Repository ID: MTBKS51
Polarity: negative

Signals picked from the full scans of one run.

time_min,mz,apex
17.67,791.574,1.9e1
17.67,717.525,1.3e1
17.68,1136.844,5.7e1
17.68,1143.830,5.5e1
17.68,1034.770,5.2e1
17.68,1282.926,3.7e1
17.68,1083.805,2.6e1
17.68,1045.794,1.7e1
17.69,144.924,5.5e1
17.69,1118.842,4.4e1
17.69,996.764,2.1e1
17.70,994.764,4.2e1
17.70,1129.828,3.9e1
17.70,614.418,3.8e1
17.70,787.562,3.7e1
17.70,1150.832,3.4e1
17.70,1310.948,2.0e1
17.71,1108.868,5.5e1
17.71,1101.809,5.1e1
17.71,999.783,4.3e1
17.71,467.338,3.9e1
17.71,1267.909,3.1e1
17.71,615.443,2.0e1
17.72,1108.849,5.9e1
17.72,1197.895,4.9e1
17.72,983.759,3.6e1
17.72,1226.884,3.4e1
17.72,627.432,3.1e1
17.72,1313.931,1.8e1
17.73,1211.874,4.3e1
17.73,1195.851,3.9e1
17.73,1209.859,3.5e1
17.73,1142.869,3.5e1
17.73,789.551,2.5e1
17.73,102.933,1.7e1
17.73,1066.708,5.7e1
17.73,1047.769,5.4e1
17.73,629.457,5.2e1
17.73,1146.868,4.3e1
17.73,993.755,4.1e1
17.73,1295.915,3.9e1
17.73,998.778,3.4e1
17.73,1338.002,2.9e1
17.73,1115.825,2.7e1
17.73,1000.790,2.6e1
17.73,1054.687,2.0e1
17.73,1340.968,1.8e1
17.73,1270.883,1.5e1
17.74,963.781,4.2e1
17.74,1132.847,4.0e1
17.74,1223.866,3.9e1
17.74,1351.986,2.9e1
17.74,1160.800,2.1e1
17.75,1136.879,5.0e1
17.75,796.391,4.8e1
17.75,813.405,4.5e1
17.75,1104.821,4.4e1
17.75,997.792,4.2e1
17.75,1077.778,3.9e1
17.75,1281.928,3.9e1
17.75,1079.723,3.7e1
17.75,1701.202,3.4e1
17.75,873.649,2.7e1
17.75,964.757,2.3e1
17.75,1237.904,1.8e1
17.75,201.855,1.5e1
17.76,1051.740,3.3e1
17.76,1071.826,2.5e1
17.76,1213.902,2.3e1
17.76,1298.949,2.1e1
17.76,1025.780,1.9e1
17.76,795.410,1.8e1
17.76,862.613,1.3e1
17.77,1161.880,5.6e1
17.77,134.894,3.7e1
17.78,485.276,5.0e1
17.78,101.932,4.6e1
17.78,846.608,2.0e1
17.78,1131.840,4.9e1
17.78,125.931,3.3e1
17.79,982.791,3.8e1
17.79,953.749,3.1e1
17.86,435.722,4.7e1
17.86,756.566,4.2e1
17.88,527.686,4.5e1
17.88,135.905,3.1e1
17.89,289.792,4.8e1
17.89,123.905,3.7e1
17.89,706.590,5.2e1
17.89,324.761,4.1e1
17.89,648.606,3.7e1
17.90,749.537,4.1e1
17.90,681.599,3.6e1
17.91,538.710,4.0e1
17.91,829.515,3.6e1
17.91,843.494,3.4e1
17.91,146.883,2.9e1
17.91,112.986,2.7e1
17.91,230.869,2.7e1
17.91,814.496,2.6e1
17.91,564.634,1.7e1
17.92,726.591,5.2e1
17.92,421.787,5.0e1
17.92,554.702,4.6e1
17.92,738.559,4.3e1
17.92,845.547,4.1e1
17.92,117.933,3.8e1
17.92,710.586,3.7e1
17.93,523.715,5.4e1
17.93,290.802,4.3e1
17.93,162.933,3.4e1
17.93,634.645,3.0e1
17.93,704.608,2.8e1
17.93,892.469,2.5e1
17.93,353.850,2.3e1
17.94,714.618,4.6e1
17.94,677.618,4.1e1
17.94,318.792,2.5e1
17.94,522.717,2.5e1
17.94,1022.416,2.3e1
17.94,188.932,2.2e1
17.94,859.502,2.1e1
17.95,421.798,6.0e1
17.95,788.557,5.6e1
17.95,422.786,3.8e1
17.95,290.797,3.7e1
17.95,801.567,2.7e1
17.95,175.877,1.7e1
17.95,755.570,4.6e1
17.95,872.493,2.9e1
17.95,504.716,2.3e1
17.95,526.704,2.2e1
17.96,599.707,4.2e1
17.96,332.793,3.9e1
17.96,264.865,3.8e1
17.96,261.871,3.8e1
17.96,876.498,3.5e1
17.96,661.625,2.8e1
17.96,163.841,1.9e1
17.96,778.560,1.5e1
17.97,788.567,5.5e1
17.97,714.605,4.5e1
17.97,319.801,3.4e1
17.97,728.610,3.3e1
17.97,584.678,2.7e1
17.97,105.936,2.2e1
17.98,129.881,3.4e1
17.98,617.681,3.3e1
17.98,758.567,2.4e1
17.98,567.720,2.3e1
17.98,713.600,2.2e1
17.98,873.509,1.5e1
17.99,703.629,4.6e1
17.99,753.587,3.0e1
17.99,478.729,2.3e1
17.99,497.710,2.3e1
17.99,569.692,2.1e1
17.99,731.592,1.8e1
18.00,718.620,4.1e1
18.00,191.934,2.3e1
18.00,103.952,1.5e1
18.00,726.592,3.3e1
18.00,629.632,3.2e1
18.00,773.596,2.4e1
18.01,792.539,2.3e1
18.01,789.558,1.9e1
18.02,335.792,3.4e1
18.02,681.640,2.2e1
18.02,845.519,2.1e1
18.02,115.919,1.3e1
18.02,337.853,1.3e1
18.03,636.662,3.6e1
18.03,465.765,3.1e1
18.03,171.876,1.9e1
18.03,581.644,1.8e1
18.03,543.713,1.7e1
18.04,408.782,5.6e1
18.04,435.726,4.6e1
18.04,467.750,3.6e1
18.04,523.706,3.2e1
18.04,772.576,1.8e1
18.04,646.642,1.6e1
18.05,572.706,3.8e1
18.05,571.709,3.6e1
18.05,206.977,1.6e1
18.05,534.713,1.4e1
18.06,611.701,3.2e1
18.06,278.845,1.6e1
18.06,433.713,1.4e1
18.06,105.940,1.0e1
18.06,538.723,2.5e1
18.06,100.956,1.5e1
18.06,979.425,1.2e1
18.07,554.706,3.8e1
18.07,454.768,2.7e1
18.07,542.699,2.0e1
18.07,717.645,1.8e1
18.08,362.786,2.3e1
18.08,215.867,1.4e1
18.08,459.741,1.2e1
